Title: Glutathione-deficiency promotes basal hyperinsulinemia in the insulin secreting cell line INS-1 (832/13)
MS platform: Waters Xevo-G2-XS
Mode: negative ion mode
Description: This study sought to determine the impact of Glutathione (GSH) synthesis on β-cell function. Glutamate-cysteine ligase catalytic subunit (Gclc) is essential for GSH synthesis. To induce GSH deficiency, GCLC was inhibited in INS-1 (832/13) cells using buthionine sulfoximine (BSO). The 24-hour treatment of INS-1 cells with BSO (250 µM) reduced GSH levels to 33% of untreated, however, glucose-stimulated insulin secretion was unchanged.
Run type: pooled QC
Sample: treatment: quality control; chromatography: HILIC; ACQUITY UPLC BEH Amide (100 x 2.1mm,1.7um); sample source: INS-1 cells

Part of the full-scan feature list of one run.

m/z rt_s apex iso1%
510.345 167 1.3e4 21
303.231 167 6.4e3 -
663.567 167 5.4e3 -
685.528 168 4.7e4 37
735.521 168 3.5e4 39
737.530 168 3.5e4 35
687.542 168 3.1e4 37
508.569 168 1.2e4 -
558.565 168 1.8e4 -
774.397 168 9.1e3 -
899.559 168 7.2e3 -
729.368 169 2.8e4 33
251.078 169 1.1e4 -
876.558 169 9.4e3 -
818.424 169 8.3e3 -
902.566 169 8.2e3 43
378.076 169 7.6e3 -
342.077 169 6.4e3 -
616.283 169 5.9e3 -
921.585 169 5.7e3 -
614.275 169 5.5e3 -
506.549 169 2.4e4 -
281.247 169 2.3e4 17
285.123 169 1.7e4 18
283.263 169 1.6e4 16
261.134 169 1.0e4 -
473.144 169 8.4e3 -
723.499 169 8.2e3 -
506.734 169 5.6e3 -
893.555 169 3.9e4 55
556.552 169 2.6e4 -
332.058 169 1.3e4 -
819.418 169 9.7e3 -
576.283 169 6.5e3 32
817.420 170 2.2e4 -
659.509 170 9.7e3 39
494.323 170 2.1e4 -
376.078 170 2.0e4 -
709.500 170 7.0e3 -
492.340 170 1.4e4 -
544.314 170 2.6e4 24
832.512 171 3.5e4 -
937.581 171 1.2e4 -
775.392 171 1.0e4 33
878.562 171 8.7e3 -
834.820 171 7.3e3 -
495.326 171 5.9e3 -
867.539 171 5.7e4 -
747.497 171 2.1e4 47
897.561 171 1.8e4 -
935.567 171 1.7e4 -
542.300 171 1.4e4 26
749.511 171 1.1e4 40
276.930 171 1.0e4 -
874.546 171 6.2e3 41
863.448 172 6.9e3 -
938.589 172 5.9e3 -
910.555 172 9.5e4 -
119.035 172 7.1e4 6
480.528 172 4.0e4 -
912.569 172 3.7e4 41
530.532 172 3.7e4 -
811.532 172 2.7e4 -
868.543 172 2.5e4 -
255.232 172 1.6e4 18
480.708 172 1.0e4 -
839.558 172 8.7e3 -
699.495 172 6.8e3 -
884.221 173 1.8e4 18
162.271 173 1.7e4 -
809.517 173 1.4e4 -
782.498 173 1.4e4 46
526.291 173 8.0e4 23
884.081 173 3.7e4 17
843.538 173 2.9e4 47
879.507 173 1.1e4 50
157.035 173 6.9e3 -
588.257 173 6.2e3 -
432.310 173 5.5e3 -
871.545 173 4.8e4 39
841.521 173 6.7e3 72
886.092 174 2.2e4 15
582.234 174 9.9e3 33
898.557 174 7.2e3 -
500.503 174 1.1e4 -
889.567 174 9.2e3 -
881.823 174 6.4e3 -
466.293 175 1.3e4 31
516.286 175 1.3e4 29
873.547 175 1.0e4 -
905.476 175 9.4e3 43
845.546 175 7.9e3 -
346.934 175 5.7e3 -
659.465 175 5.5e3 -
856.508 175 3.6e4 -
242.959 175 1.1e4 16
241.964 175 5.7e3 -
987.512 175 5.6e3 76
258.922 176 7.4e4 -
232.925 176 7.0e3 -
943.501 176 6.0e3 49
356.914 176 5.5e3 -
234.929 176 5.4e3 -
857.815 176 6.0e4 6
538.264 176 2.4e4 24
845.527 176 8.1e3 52
248.970 176 8.1e3 -
464.312 176 2.8e4 25
552.309 176 1.6e4 33
858.055 176 1.3e4 -
199.953 176 1.2e4 -
498.260 176 8.2e3 32
478.513 176 6.5e3 -
266.996 176 6.3e3 -
855.504 176 7.5e4 -
502.273 176 5.2e4 22
302.927 176 2.8e4 -
602.301 176 1.6e4 37
584.341 176 5.6e3 39
536.248 177 1.3e4 31
200.951 177 8.2e3 -
332.914 177 5.6e3 -
197.956 177 2.5e4 -
604.308 177 1.1e4 43
528.305 177 9.6e4 18
462.297 177 2.3e4 25
504.267 177 1.3e4 -
298.070 177 7.9e3 -
248.973 177 7.9e3 -
578.299 178 7.9e4 27
912.577 178 2.0e4 -
307.110 178 1.3e4 23
934.583 178 1.2e4 65
306.160 178 7.2e3 -
298.066 178 7.1e3 24
949.504 178 6.1e3 -
760.508 178 6.0e3 45
476.277 178 4.4e4 22
831.502 178 3.2e4 -
829.486 178 1.2e4 55
265.046 178 8.5e3 -
936.596 178 9.9e3 73
277.155 178 9.8e3 -
910.570 179 4.2e4 -
232.922 179 9.0e3 22
847.537 179 5.8e3 -
908.556 179 2.3e4 -
261.134 179 9.7e3 -
510.233 179 7.2e3 30
436.281 179 3.3e4 21
398.264 179 8.3e3 28
544.310 180 7.6e3 32
494.322 180 7.5e3 -
306.096 180 6.7e3 -
952.592 180 2.7e4 44
950.576 180 2.1e4 55
504.308 181 6.1e4 28
554.299 181 5.8e4 21
555.301 181 1.5e4 -
346.068 181 1.5e4 -
928.591 181 4.3e4 49
926.577 181 3.2e4 52
450.261 181 2.2e4 22
264.090 181 9.7e3 -
924.562 181 2.7e4 49
310.092 181 8.0e3 -
480.528 181 7.7e3 -
255.232 181 6.6e3 -
805.487 182 1.5e4 -
528.287 182 5.2e4 23
900.562 182 1.5e4 64
292.206 182 6.9e3 -
291.203 182 5.4e3 -
249.122 182 8.5e3 -
248.973 182 7.1e3 -
524.275 183 3.8e4 27
242.962 183 9.9e3 -
747.497 184 1.8e4 -
232.922 184 1.2e4 -
526.290 184 1.1e4 33
260.919 184 9.9e3 -
834.820 184 8.7e3 -
864.568 184 7.5e3 38
272.113 184 5.8e3 -
558.234 184 5.8e3 33
96.940 184 5.5e3 -
258.918 184 9.5e4 -
500.277 184 8.0e4 22
406.901 184 6.5e3 33
807.503 185 3.0e4 -
380.904 185 1.8e4 -
892.478 185 5.5e3 -
258.922 185 9.5e4 -
810.529 185 8.5e4 39
140.984 185 7.8e4 -
140.256 185 4.1e4 -
95.932 185 3.6e4 -
808.511 185 3.6e4 -
806.498 185 1.9e4 -
301.930 185 1.4e4 -
